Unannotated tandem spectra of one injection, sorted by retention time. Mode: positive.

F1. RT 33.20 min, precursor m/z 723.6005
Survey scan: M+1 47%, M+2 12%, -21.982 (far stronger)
59.049 1
59.061 2
91.998 1
357.737 1
522.018 1
532.993 1
549.786 1
550.357 1
723.599 100

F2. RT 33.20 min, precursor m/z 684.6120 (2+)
100.112 26
101.115 10
105.070 51
106.073 11
117.070 27
118.050 10
131.086 34
145.101 12
355.299 13
356.304 13
365.361 9
381.382 12
382.387 33
383.391 41
384.325 82
384.392 14
385.329 100
386.339 19
401.354 26
402.357 34
646.632 11
648.639 48

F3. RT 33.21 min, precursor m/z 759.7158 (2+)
58.065 8
59.061 100
74.096 63
75.100 7
81.070 4
105.070 18
117.070 6
131.085 7
139.713 5
272.307 5
334.014 5
349.408 4
384.324 18
385.328 25
386.339 5
387.341 7
401.351 10
402.354 10
414.370 11
415.376 17
615.650 4
698.136 6

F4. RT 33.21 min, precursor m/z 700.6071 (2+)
105.070 100
106.073 7
117.069 17
120.081 8
122.096 12
131.086 14
143.016 8
187.148 11
243.526 7
302.608 8
358.311 9
382.309 18
383.313 18
384.326 58
385.327 55
386.340 55
399.337 12
400.346 11
401.358 12
402.353 19
403.369 13
468.637 9

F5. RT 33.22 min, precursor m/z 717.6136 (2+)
105.070 100
117.070 15
122.096 21
131.085 24
143.085 7
145.101 11
173.132 7
355.301 17
358.310 8
372.324 25
382.309 22
384.325 91
385.329 25
386.341 29
387.344 31
399.336 21
400.321 19
401.353 35
402.355 11
404.370 6
417.348 32
681.593 9

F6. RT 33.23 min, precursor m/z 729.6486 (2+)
105.070 50
117.070 22
122.096 9
131.086 27
143.086 4
145.101 11
159.117 5
173.132 4
201.164 5
355.298 9
383.329 8
384.326 100
385.330 19
386.342 42
387.346 8
395.331 5
401.352 44
402.354 7
403.368 7
412.357 64
429.383 27
693.624 9

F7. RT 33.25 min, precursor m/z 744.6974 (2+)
58.065 3
59.060 10
60.081 13
105.070 48
117.070 8
120.081 2
122.096 9
131.085 13
145.101 4
173.131 3
355.299 10
367.299 4
382.309 5
384.325 66
385.331 3
386.341 100
399.335 3
400.355 3
401.352 34
403.369 22
667.612 10
681.586 3

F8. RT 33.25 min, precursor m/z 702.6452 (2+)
105.070 34
106.073 6
117.070 20
122.096 4
131.085 22
132.089 6
143.085 4
145.101 8
159.116 4
173.133 3
187.148 3
201.163 4
355.298 13
356.302 12
358.310 11
367.299 4
368.303 4
384.325 79
385.329 100
401.352 31
402.355 43
666.602 13

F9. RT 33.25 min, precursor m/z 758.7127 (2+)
53.803 3
58.065 8
74.096 100
104.757 3
105.070 35
115.544 4
117.069 7
131.086 12
171.961 3
196.071 3
208.666 3
280.662 4
343.291 4
355.301 9
367.299 5
384.326 61
386.342 18
401.351 26
414.372 51
431.398 11
695.651 5
761.438 4

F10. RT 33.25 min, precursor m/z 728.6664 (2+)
97.101 6
105.070 49
117.070 19
122.096 8
131.085 18
145.101 8
159.117 7
186.420 6
215.146 6
238.281 6
250.028 6
355.299 15
384.326 100
386.340 40
401.352 53
403.368 7
425.466 6
442.975 6
589.683 6
647.638 9
657.042 6
665.598 10

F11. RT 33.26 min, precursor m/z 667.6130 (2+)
91.991 6
95.085 6
100.112 40
101.115 16
105.070 80
117.070 12
117.139 10
122.096 6
131.085 15
355.297 8
365.360 9
366.365 10
367.373 8
381.384 12
382.387 32
383.392 29
384.326 40
384.402 30
385.404 18
386.341 100
403.368 6
649.651 42

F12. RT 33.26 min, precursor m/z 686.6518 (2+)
81.070 3
95.086 4
105.070 77
106.073 17
117.070 13
122.096 13
131.085 15
132.089 4
145.101 7
159.117 3
173.133 3
355.300 5
356.303 8
384.325 40
385.329 53
386.341 89
387.344 100
401.352 13
402.356 19
403.368 15
404.371 17
668.615 4

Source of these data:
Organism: Homo sapiens
Acquired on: Thermo Q Exactive Orbitrap
Preparation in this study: Cells washed with saline, scraped into cold methanol with internal standards; polar lipids analysed on a C18 column (A549 also on C30), positive mode, Q Exactive Orbitrap, full scan 220-2500 m/z at 140,000 resolution.
Time: 24 hours
Method: reversed phase C30, positive mode
Material: lung cancer cells
Treatment: 13C3 serine tracer
Strain: A549
Genotype: wild type
Title: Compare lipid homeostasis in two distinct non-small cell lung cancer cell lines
